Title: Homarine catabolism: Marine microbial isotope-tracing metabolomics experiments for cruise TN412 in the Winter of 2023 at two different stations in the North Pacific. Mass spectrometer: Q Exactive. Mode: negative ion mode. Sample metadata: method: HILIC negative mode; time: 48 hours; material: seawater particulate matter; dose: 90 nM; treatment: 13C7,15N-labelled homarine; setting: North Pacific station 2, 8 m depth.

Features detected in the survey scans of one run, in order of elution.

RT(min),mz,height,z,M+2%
10.14,199.805,6.1e4,-,-
10.14,118.951,5.9e4,-,-
10.14,198.892,5.5e4,-,-
10.14,143.035,4.5e4,-,-
10.14,94.004,4.2e4,-,-
10.15,61.002,1.5e5,-,-
10.15,71.013,5.6e4,-,-
10.17,198.924,5.3e4,-,-
10.17,289.070,4.5e4,-,-
10.17,212.786,4.4e4,-,-
10.18,117.020,5.0e4,-,-
10.18,94.040,4.2e4,-,-
10.20,148.062,4.7e4,-,-
10.22,61.001,3.4e5,-,-
10.22,61.027,5.6e4,-,-
10.22,164.082,4.3e4,-,-
10.23,217.030,4.3e4,-,-
10.25,86.024,1.6e5,-,-
10.25,215.033,1.1e5,-,-
10.25,132.899,5.7e4,-,-
10.25,139.050,4.9e4,-,-
10.26,93.044,4.4e4,-,-
10.28,98.966,3.9e5,-,-
10.28,119.946,5.3e4,-,-
10.30,185.083,7.0e4,-,-
10.31,136.891,3.2e5,-,-
10.31,168.836,3.1e5,-,-
10.31,138.874,1.8e5,-,-
10.31,187.097,1.3e5,-,-
10.31,135.894,1.2e5,-,-
10.31,182.930,9.4e4,-,-
10.31,160.841,9.4e4,-,-
10.31,202.073,9.0e4,-,-
10.31,140.872,6.5e4,-,-
10.31,184.927,4.7e4,-,-
10.31,146.054,4.6e4,-,-
10.33,170.833,4.5e5,-,-
10.33,244.083,2.8e5,-,-
10.33,172.829,2.6e5,-,-
10.33,129.892,2.3e5,-,-
10.33,174.828,1.2e5,-,-
10.34,212.960,5.0e4,-,-
10.36,136.877,1.7e5,-,-
10.36,61.027,5.1e4,-,-
10.39,176.836,8.3e4,-,-
10.39,210.931,7.9e4,-,-
10.40,212.948,1.1e5,-,-
10.40,214.945,7.2e4,-,-
10.40,248.925,5.1e4,-,-
10.40,176.825,4.5e4,-,-
10.42,159.905,1.6e5,-,-
10.42,61.115,1.2e5,-,-
10.42,84.019,7.0e4,-,-
10.42,150.030,5.0e4,-,-
10.45,133.051,3.6e5,-,-
10.45,136.051,3.5e5,-,-
10.45,118.040,3.5e5,-,-
10.45,122.035,3.2e5,-,-
10.45,157.051,3.0e5,-,-
10.45,144.056,1.8e5,-,-
10.45,172.062,1.7e5,-,-
10.45,89.013,1.3e5,-,-
10.45,198.078,1.3e5,-,-
10.45,125.035,1.2e5,-,-
10.45,160.051,1.2e5,-,-
10.45,156.056,8.8e4,-,-
10.45,210.078,8.2e4,-,-
10.45,142.040,8.0e4,-,-
10.45,133.059,7.8e4,-,-
10.45,169.051,7.3e4,-,-
10.45,172.841,6.6e4,-,-
10.45,158.908,6.4e4,-,-
10.45,188.057,5.7e4,-,-
10.45,200.057,5.5e4,-,-
10.45,191.093,5.4e4,-,-
10.45,176.082,5.3e4,-,-
10.45,151.062,5.1e4,-,-
10.45,137.046,5.0e4,-,-
10.45,117.045,5.0e4,-,-
10.45,239.105,4.6e4,-,-
10.45,94.004,4.4e4,-,-
10.45,155.036,4.3e4,-,-
10.45,147.030,4.3e4,-,-
10.47,92.024,4.9e5,-,-
10.47,93.008,1.6e5,-,-
10.47,268.801,1.3e5,-,-
10.47,174.839,1.1e5,-,-
10.47,213.074,1.1e5,-,-
10.47,140.046,8.3e4,-,-
10.47,179.057,5.5e4,-,-
10.47,170.881,4.4e4,-,-
10.48,156.911,9.5e4,-,-
10.48,214.081,9.1e4,-,-
10.48,270.798,6.8e4,-,-
10.48,272.795,5.0e4,-,-
10.48,206.845,4.7e4,-,-
10.48,224.812,4.5e4,-,-
10.50,204.089,5.5e4,-,-
10.50,203.093,5.4e4,-,-
10.51,61.017,2.1e5,-,-
10.51,105.018,4.5e4,-,-
10.51,152.001,4.4e4,-,-
10.53,143.045,1.1e5,-,-
10.53,127.050,6.1e4,-,-
10.53,312.909,5.8e4,-,-
10.54,208.934,1.8e5,-,-
10.54,266.804,8.2e4,-,-
10.54,115.039,4.6e4,-,-
10.56,246.807,6.1e4,-,-
10.56,155.011,4.8e4,-,-
10.56,208.845,4.6e4,-,-
10.57,61.003,8.5e4,-,-
10.57,248.804,5.5e4,-,-
10.57,186.882,5.2e4,-,-
10.57,61.036,4.5e4,-,-
10.57,232.924,4.3e4,-,-
10.59,188.879,6.5e4,-,-
10.59,154.880,4.7e4,-,-
10.60,166.062,5.9e4,-,-
10.60,270.112,5.4e4,-,-
10.60,186.850,5.2e4,-,-
10.60,330.919,5.1e4,-,-
10.60,237.089,4.8e4,-,-
10.62,61.017,2.3e5,-,-
10.62,188.847,8.4e4,-,-
10.62,260.787,5.5e4,-,-
10.62,204.825,5.2e4,-,-
10.63,76.987,1.0e5,-,-
10.63,168.916,6.0e4,-,-
10.63,286.912,6.0e4,-,-
10.67,262.784,7.6e4,-,-
10.70,92.959,3.0e5,-,-
10.70,191.093,5.8e4,-,-
10.70,264.781,4.6e4,-,-
10.70,110.043,4.4e4,-,-
10.71,170.913,5.2e4,-,-
10.73,172.028,7.5e4,-,-
10.74,169.098,4.6e4,-,-
10.78,253.093,3.8e5,-,-
10.79,108.936,1.1e5,-,-
10.79,140.001,4.7e4,-,-
10.79,202.828,4.4e4,-,-
10.81,61.017,5.6e4,-,-
10.82,246.057,2.1e5,-,-
10.82,254.096,4.2e4,-,-
10.85,196.064,7.8e4,-,-
10.92,217.048,4.1e5,1,33
10.92,181.071,1.0e5,-,-
10.93,167.012,1.1e5,-,-
10.95,89.969,7.7e4,-,-
10.96,92.024,4.8e5,-,-
10.96,121.051,4.8e5,-,-
10.96,136.051,3.9e5,-,-
10.96,131.035,3.9e5,-,-
10.96,130.040,3.8e5,-,-
10.96,133.051,3.8e5,-,-
10.96,76.958,3.6e5,-,-
10.96,148.051,3.4e5,-,-
10.96,122.035,3.2e5,-,-
10.96,134.035,3.2e5,-,-
10.96,171.067,2.8e5,-,-
10.96,163.062,2.8e5,-,-
10.96,118.040,2.7e5,-,-
10.96,90.009,2.7e5,-,-
10.96,100.984,2.1e5,-,-
10.96,147.067,2.0e5,-,-
10.96,65.997,1.7e5,-,-
10.96,107.024,1.7e5,-,-
10.96,175.062,1.7e5,-,-
10.96,186.078,1.6e5,-,-
10.96,150.066,1.6e5,-,-
10.96,132.867,1.5e5,-,-
10.96,198.078,1.2e5,-,-
10.96,189.078,1.2e5,-,-
10.96,146.071,1.1e5,-,-
10.96,173.082,1.1e5,-,-
10.96,84.019,1.0e5,-,-
10.96,134.864,9.6e4,-,-
10.96,187.062,9.4e4,-,-
10.96,172.062,9.2e4,-,-
10.96,172.028,9.1e4,-,-
10.96,104.024,7.3e4,-,-
10.96,80.024,7.0e4,-,-
10.96,173.046,7.0e4,-,-
10.96,113.923,6.9e4,-,-
10.96,169.051,6.8e4,-,-
10.96,174.078,6.8e4,-,-
10.96,183.067,6.2e4,-,-
10.96,228.089,5.9e4,-,-
10.96,135.067,5.9e4,-,-
10.96,110.024,5.2e4,-,-
10.96,94.004,5.2e4,-,-
10.96,143.035,4.9e4,-,-
10.96,213.089,4.4e4,-,-
10.96,186.043,4.4e4,-,-
10.96,110.933,4.3e4,-,-
10.96,199.062,4.3e4,-,-
10.98,135.029,4.2e5,-,-
10.98,167.020,6.5e4,-,-
10.98,195.044,4.4e4,-,-
11.01,191.056,5.8e4,-,-
11.04,340.963,9.7e4,1,-
11.04,302.990,5.4e4,-,-
11.06,87.008,1.4e5,-,-
11.07,92.024,4.6e5,1,-
11.07,116.024,1.5e5,-,-
11.09,107.043,2.6e5,-,-
11.09,93.008,2.0e5,-,-
11.09,110.035,1.9e5,-,-
11.09,108.019,1.5e5,-,-
11.09,338.966,1.3e5,-,-
11.09,213.089,4.2e4,-,-
11.11,248.053,1.3e5,-,-
11.12,74.939,2.0e5,-,-
11.12,122.084,5.2e4,-,-
11.14,167.078,3.8e5,-,-
11.14,166.075,1.0e5,-,-
11.14,149.067,7.5e4,-,-
11.14,160.061,6.3e4,-,-
11.15,184.007,1.9e5,-,-
11.15,203.056,7.1e4,-,-
11.17,301.983,5.7e4,-,-
11.18,142.972,2.4e5,-,-
11.18,193.979,1.3e5,-,-
11.18,355.985,4.7e4,-,-
11.20,140.975,2.2e5,-,-
11.20,87.971,2.1e5,-,-
11.20,195.976,1.8e5,-,-
11.20,89.969,1.5e5,-,-
11.20,197.973,9.6e4,-,-
11.20,144.969,7.8e4,-,-
11.20,63.991,6.9e4,-,-
11.20,125.945,6.0e4,-,-
11.20,123.948,5.4e4,-,-
11.20,329.483,4.4e4,-,-
11.21,179.056,7.6e4,-,-
11.21,303.980,4.5e4,-,-
11.23,136.880,5.2e4,-,-
11.23,696.000,4.3e4,-,-
11.24,117.018,4.7e5,1,-
11.24,134.894,2.9e5,-,-
11.24,112.985,2.7e5,-,-
11.26,112.998,1.1e5,-,-
11.26,68.995,8.1e4,-,-
11.26,191.019,4.2e4,-,-
11.27,286.107,2.8e5,1,32
11.27,126.903,2.7e5,-,-
11.27,148.863,2.1e5,-,-
11.27,236.114,1.9e5,1,-
11.29,88.003,1.6e5,-,-
11.29,118.050,1.1e5,-,-
11.29,174.077,5.8e4,-,-
11.29,179.093,5.7e4,-,-
11.31,114.919,1.9e5,-,-
11.31,159.905,1.8e5,-,-
11.31,94.956,1.7e5,-,-
11.31,108.936,1.7e5,-,-
11.31,188.879,1.2e5,-,-
11.31,170.913,1.1e5,-,-
11.31,186.882,1.1e5,-,-
11.31,208.934,9.7e4,-,-
11.31,113.923,9.1e4,-,-
11.31,168.916,8.4e4,-,-
11.31,208.843,7.6e4,-,-
11.31,152.883,7.5e4,-,-
11.31,204.825,6.9e4,-,-
11.31,190.877,6.1e4,-,-
11.31,93.960,5.9e4,-,-
11.31,186.850,5.4e4,-,-
11.32,115.003,3.8e5,-,-
11.32,215.033,5.9e4,-,-
11.32,150.886,5.9e4,-,-
11.32,170.881,5.4e4,-,-
11.32,110.933,4.8e4,-,-
11.32,162.842,4.6e4,-,-
11.34,145.051,4.2e5,-,-
11.34,120.056,3.4e5,-,-
11.34,130.040,3.2e5,-,-
11.34,121.040,1.3e5,-,-
11.34,177.078,1.1e5,-,-
11.34,161.046,1.0e5,-,-
11.34,111.055,9.5e4,-,-
11.34,162.838,8.9e4,-,-
11.34,160.841,8.6e4,-,-
11.34,195.810,8.0e4,-,-
11.34,150.950,7.1e4,-,-
11.34,119.946,6.5e4,-,-
11.34,76.958,6.3e4,-,-
11.34,312.131,6.0e4,-,-
11.34,174.067,5.3e4,-,-
11.34,191.093,5.0e4,-,-
11.34,182.929,4.7e4,-,-
11.34,137.046,4.5e4,-,-
11.35,176.825,7.4e4,-,-
11.35,201.078,5.2e4,-,-
11.35,152.947,4.9e4,-,-
11.35,190.942,4.7e4,-,-
11.37,197.807,8.8e4,-,-
11.37,72.992,5.0e4,-,-
11.42,129.018,3.6e5,-,-
11.43,80.964,3.1e5,-,-
11.43,61.017,1.8e5,-,-
11.43,85.028,1.3e5,-,-
11.45,107.036,2.8e5,-,-
11.45,61.027,5.1e4,-,-
11.51,166.054,2.9e5,-,-
11.51,115.039,1.1e5,-,-
11.51,322.919,4.6e4,-,-
11.56,243.099,8.2e4,-,-
11.59,95.975,1.5e5,-,-
11.59,154.061,7.4e4,-,-
11.60,88.039,2.3e5,-,-
11.62,96.976,1.7e5,-,-
11.64,134.035,3.0e5,-,-
11.64,107.024,1.8e5,-,-
11.64,91.021,1.6e5,-,-
11.64,228.089,7.1e4,-,-
11.64,115.029,6.1e4,-,-
11.64,237.002,5.3e4,-,-
11.64,79.029,4.8e4,-,-
11.64,215.033,4.6e4,-,-
11.64,61.011,4.5e4,-,-
11.64,242.080,4.2e4,-,-
11.65,318.096,4.7e5,1,-
11.65,197.022,1.6e5,-,-
11.65,78.958,9.7e4,-,-
11.65,192.988,5.8e4,-,-
11.65,165.040,5.5e4,-,-
11.65,203.093,4.2e4,-,-
11.67,71.013,3.6e5,-,-
11.67,61.001,3.6e5,-,-
11.67,256.096,1.7e5,-,-
11.67,134.960,1.4e5,-,-
11.67,214.080,1.0e5,-,-
11.67,135.970,5.9e4,-,-
11.67,237.124,5.4e4,-,-
11.68,122.035,3.1e5,-,-
11.68,208.934,1.5e5,-,-
11.68,79.956,1.2e5,-,-
11.68,161.046,1.2e5,-,-
11.68,125.003,8.5e4,-,-
11.68,78.966,7.3e4,-,-
11.68,151.050,5.1e4,-,-
11.68,232.924,4.3e4,-,-
11.70,176.082,4.6e4,-,-
11.71,61.017,4.1e5,-,-
11.71,154.947,3.2e5,-,-
11.71,96.976,2.5e5,-,-
11.71,117.091,8.1e4,-,-
11.71,130.027,4.9e4,-,-
11.73,95.979,4.1e5,1,-
11.73,194.905,9.1e4,-,-
11.73,210.931,7.1e4,-,-
11.73,77.968,6.6e4,-,-
11.74,321.050,7.0e4,-,-
11.74,173.957,6.2e4,-,-
11.74,174.954,4.5e4,-,-
11.79,121.051,4.6e5,-,-
11.79,82.029,3.9e5,-,-
11.79,167.057,4.7e4,-,-
11.81,105.045,4.9e5,-,-
11.81,118.040,3.9e5,-,-
11.81,122.035,3.5e5,-,-
11.81,157.051,3.4e5,1,-
11.81,90.009,3.4e5,-,-
11.81,147.067,2.6e5,-,-
11.81,89.013,1.5e5,-,-
11.81,172.062,1.4e5,-,-
11.81,216.089,1.1e5,-,-
11.81,202.073,1.0e5,-,-
11.81,133.984,9.4e4,-,-
11.81,174.078,8.9e4,-,-
11.81,210.078,8.3e4,-,-
11.81,152.046,8.3e4,-,-
11.81,142.040,6.4e4,-,-
11.81,139.050,5.7e4,-,-
11.81,280.906,5.6e4,-,-
11.81,211.074,4.8e4,-,-
11.81,131.043,4.3e4,-,-
11.81,112.039,4.2e4,-,-
11.84,121.051,3.8e5,-,-
11.84,175.062,2.1e5,-,-
11.84,185.083,8.3e4,-,-
11.84,225.089,6.7e4,-,-
11.84,179.057,5.3e4,-,-
11.84,122.071,4.7e4,-,-
11.85,211.037,4.7e5,-,-
11.85,186.078,2.1e5,-,-
11.85,203.093,6.8e4,-,-
11.85,199.073,4.3e4,-,-
11.88,135.067,7.9e4,-,-
11.90,143.035,6.4e4,-,-
11.90,115.014,4.7e4,-,-
11.90,205.073,4.3e4,-,-
11.91,96.969,3.3e5,-,-
11.93,280.104,9.9e4,-,-
11.93,322.918,4.3e4,-,-
11.94,117.020,5.1e4,-,-
11.96,61.004,5.0e4,-,-
11.96,167.043,4.5e4,-,-
